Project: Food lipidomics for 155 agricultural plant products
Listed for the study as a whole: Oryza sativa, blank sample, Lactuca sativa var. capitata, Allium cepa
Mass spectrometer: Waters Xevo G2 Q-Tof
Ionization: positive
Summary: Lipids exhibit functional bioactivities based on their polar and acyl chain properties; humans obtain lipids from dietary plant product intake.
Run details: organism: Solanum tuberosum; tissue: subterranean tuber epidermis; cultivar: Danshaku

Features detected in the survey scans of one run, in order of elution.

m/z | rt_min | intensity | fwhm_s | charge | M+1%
575.515 | 5.31 | 8.2e2 | 3 | - | -
177.054 | 5.31 | 5.0e2 | 3 | - | -
638.545 | 5.31 | 3.8e2 | 7 | - | -
651.576 | 5.31 | 3.5e2 | 2 | - | -
301.218 | 5.31 | 3.5e2 | 4 | - | -
800.640 | 5.31 | 3.3e2 | 7 | - | -
149.929 | 5.31 | 7.0e2 | 2 | - | -
789.624 | 5.31 | 4.3e2 | 3 | - | -
813.624 | 5.31 | 4.0e2 | 1 | - | -
692.561 | 5.31 | 3.2e2 | 4 | - | -
673.480 | 5.31 | 3.2e2 | 9 | - | -
167.039 | 5.31 | 3.0e2 | 4 | - | -
188.959 | 5.32 | 7.0e2 | 4 | - | -
586.538 | 5.32 | 5.7e2 | 2 | - | -
190.957 | 5.32 | 5.6e2 | 3 | - | -
149.024 | 5.32 | 5.4e2 | 5 | - | -
602.522 | 5.32 | 4.5e2 | 4 | - | -
829.628 | 5.32 | 4.1e2 | 2 | - | -
828.638 | 5.32 | 5.9e2 | 7 | - | -
199.171 | 5.32 | 4.2e2 | 4 | - | -
756.556 | 5.32 | 8.9e2 | 7 | - | -
715.514 | 5.32 | 7.6e2 | 3 | - | -
785.572 | 5.32 | 7.2e2 | 4 | - | -
713.484 | 5.32 | 3.1e2 | 5 | - | -
1025.700 | 5.32 | 2.7e2 | 5 | - | -
800.625 | 5.33 | 4.8e2 | 3 | - | -
894.724 | 5.34 | 9.9e2 | 5 | 1 | 72
170.130 | 5.34 | 7.8e2 | 7 | - | -
926.718 | 5.34 | 4.0e2 | 4 | - | -
940.722 | 5.34 | 3.8e2 | 3 | - | -
812.624 | 5.34 | 2.8e2 | 4 | - | -
714.515 | 5.35 | 9.8e2 | 6 | - | -
827.662 | 5.35 | 9.7e2 | 5 | - | -
427.381 | 5.35 | 7.1e2 | 6 | - | -
279.160 | 5.35 | 5.0e2 | 3 | - | -
881.703 | 5.35 | 3.6e2 | 5 | - | -
742.629 | 5.35 | 2.7e2 | 3 | - | -
830.650 | 5.35 | 2.6e2 | 3 | - | -
922.725 | 5.36 | 4.8e2 | 4 | - | -
209.082 | 5.36 | 3.0e2 | 5 | - | -
684.197 | 5.37 | 9.1e2 | 4 | - | -
685.211 | 5.37 | 7.1e2 | 5 | - | -
873.598 | 5.37 | 6.1e2 | 4 | - | -
894.704 | 5.37 | 5.6e2 | 3 | - | -
405.261 | 5.37 | 5.2e2 | 3 | - | -
943.537 | 5.37 | 5.0e2 | 5 | - | -
844.609 | 5.37 | 4.9e2 | 5 | - | -
423.269 | 5.37 | 4.2e2 | 5 | - | -
923.714 | 5.37 | 3.2e2 | 6 | - | -
880.697 | 5.38 | 8.6e2 | 6 | - | -
680.585 | 5.38 | 4.2e2 | 2 | - | -
977.753 | 5.38 | 3.1e2 | 3 | - | -
718.540 | 5.38 | 2.5e2 | 4 | - | -
709.617 | 5.39 | 5.0e2 | 5 | - | -
392.288 | 5.39 | 3.6e2 | 16 | - | -
880.725 | 5.39 | 2.9e2 | 4 | - | -
694.585 | 5.40 | 4.9e2 | 4 | - | -
713.497 | 5.40 | 4.2e2 | 5 | - | -
790.639 | 5.40 | 4.0e2 | 5 | - | -
756.615 | 5.40 | 3.2e2 | 3 | - | -
662.569 | 5.41 | 3.2e2 | 2 | - | -
392.283 | 5.41 | 2.9e2 | 3 | - | -
219.173 | 5.41 | 2.7e2 | 5 | - | -
908.694 | 5.41 | 2.7e2 | 4 | - | -
873.628 | 5.42 | 8.8e2 | 4 | - | -
170.127 | 5.42 | 7.4e2 | 11 | - | -
682.558 | 5.42 | 6.5e2 | 3 | - | -
620.520 | 5.42 | 5.5e2 | 5 | - | -
151.125 | 5.42 | 5.0e2 | 2 | - | -
788.628 | 5.42 | 4.2e2 | 4 | - | -
576.515 | 5.42 | 3.8e2 | 5 | - | -
978.744 | 5.42 | 3.4e2 | 4 | - | -
301.212 | 5.42 | 2.6e2 | 5 | - | -
708.608 | 5.42 | 1.0e3 | 6 | - | -
759.599 | 5.42 | 4.2e2 | 5 | - | -
848.679 | 5.42 | 3.9e2 | 5 | - | -
785.594 | 5.42 | 3.8e2 | 2 | - | -
639.624 | 5.42 | 3.6e2 | 5 | - | -
576.488 | 5.42 | 3.2e2 | 8 | - | -
671.527 | 5.43 | 8.9e2 | 4 | - | -
147.044 | 5.43 | 7.2e2 | 5 | - | -
147.930 | 5.43 | 6.3e2 | 8 | - | -
924.723 | 5.43 | 5.7e2 | 3 | - | -
664.628 | 5.43 | 4.5e2 | 3 | - | -
395.374 | 5.43 | 4.1e2 | 2 | - | -
575.499 | 5.43 | 3.6e2 | 9 | - | -
339.284 | 5.43 | 3.5e2 | 1 | - | -
690.592 | 5.43 | 3.4e2 | 5 | - | -
835.612 | 5.43 | 3.3e2 | 5 | - | -
977.771 | 5.43 | 3.0e2 | 2 | - | -
633.528 | 5.43 | 6.7e2 | 4 | - | -
147.932 | 5.43 | 6.4e2 | 2 | - | -
830.663 | 5.43 | 6.1e2 | 11 | - | -
688.478 | 5.43 | 4.6e2 | 6 | - | -
577.498 | 5.43 | 4.1e2 | 2 | - | -
807.620 | 5.43 | 3.1e2 | 4 | - | -
784.578 | 5.44 | 9.4e2 | 2 | - | -
590.513 | 5.44 | 7.5e2 | 4 | - | -
680.581 | 5.44 | 4.1e2 | 2 | - | -
605.504 | 5.44 | 2.5e2 | 3 | - | -
